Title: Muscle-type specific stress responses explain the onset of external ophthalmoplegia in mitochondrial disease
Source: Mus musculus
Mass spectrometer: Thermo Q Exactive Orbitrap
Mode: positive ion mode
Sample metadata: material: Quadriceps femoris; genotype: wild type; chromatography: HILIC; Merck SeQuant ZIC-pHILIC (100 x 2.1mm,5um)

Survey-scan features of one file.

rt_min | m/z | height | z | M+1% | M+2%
2.12 | 204.123 | 3.5e6 | - | - | -
2.12 | 244.227 | 3.1e6 | 1 | 12 | -
2.15 | 202.180 | 4.5e6 | 1 | 14 | -
2.15 | 191.143 | 3.2e6 | 1 | 14 | -
2.15 | 217.122 | 2.5e6 | 1 | 12 | -
2.15 | 177.127 | 2.2e6 | - | - | -
2.17 | 251.185 | 5.2e6 | 1 | 14 | -
2.19 | 163.112 | 9.5e7 | 1 | 12 | 1
2.19 | 216.196 | 1.0e7 | - | - | -
2.19 | 202.144 | 2.8e6 | - | - | -
2.21 | 244.191 | 1.4e7 | 1 | 15 | -
2.21 | 226.180 | 7.8e6 | 1 | 15 | -
2.21 | 171.102 | 2.6e6 | - | - | -
2.21 | 201.127 | 2.5e6 | - | - | -
2.23 | 207.138 | 9.1e6 | 1 | 12 | -
2.23 | 135.080 | 5.7e6 | 1 | 9 | -
2.23 | 198.185 | 2.7e6 | 1 | 13 | -
2.23 | 484.231 | 2.6e6 | 1 | 19 | -
2.23 | 432.280 | 2.6e6 | 1 | 19 | -
2.25 | 290.269 | 2.3e7 | 1 | 19 | 2
2.25 | 342.239 | 4.7e6 | 1 | 14 | -
2.25 | 388.254 | 4.0e6 | 1 | 16 | -
2.25 | 274.201 | 3.4e6 | 1 | 17 | -
2.25 | 171.149 | 2.6e6 | 1 | 11 | -
2.27 | 323.109 | 2.3e6 | - | - | -
2.31 | 83.060 | 6.0e6 | - | - | -
2.31 | 193.143 | 4.3e6 | 1 | 11 | -
2.31 | 82.053 | 2.2e6 | - | - | -
2.33 | 344.228 | 6.0e6 | 1 | 14 | -
2.35 | 174.149 | 4.2e7 | 1 | 9 | -
2.35 | 167.118 | 3.7e7 | 1 | 9 | -
2.35 | 262.238 | 3.6e7 | 1 | 14 | 1
2.35 | 166.123 | 6.3e6 | 1 | 15 | 53
2.35 | 172.133 | 4.9e6 | 1 | 10 | -
2.35 | 179.107 | 2.9e6 | 1 | 13 | -
2.35 | 135.102 | 2.8e6 | - | - | -
2.37 | 283.175 | 5.2e6 | 1 | 13 | -
2.39 | 302.196 | 6.2e7 | 1 | 16 | 2
2.39 | 156.138 | 2.0e7 | 1 | 9 | -
2.39 | 300.202 | 1.5e7 | 1 | 12 | -
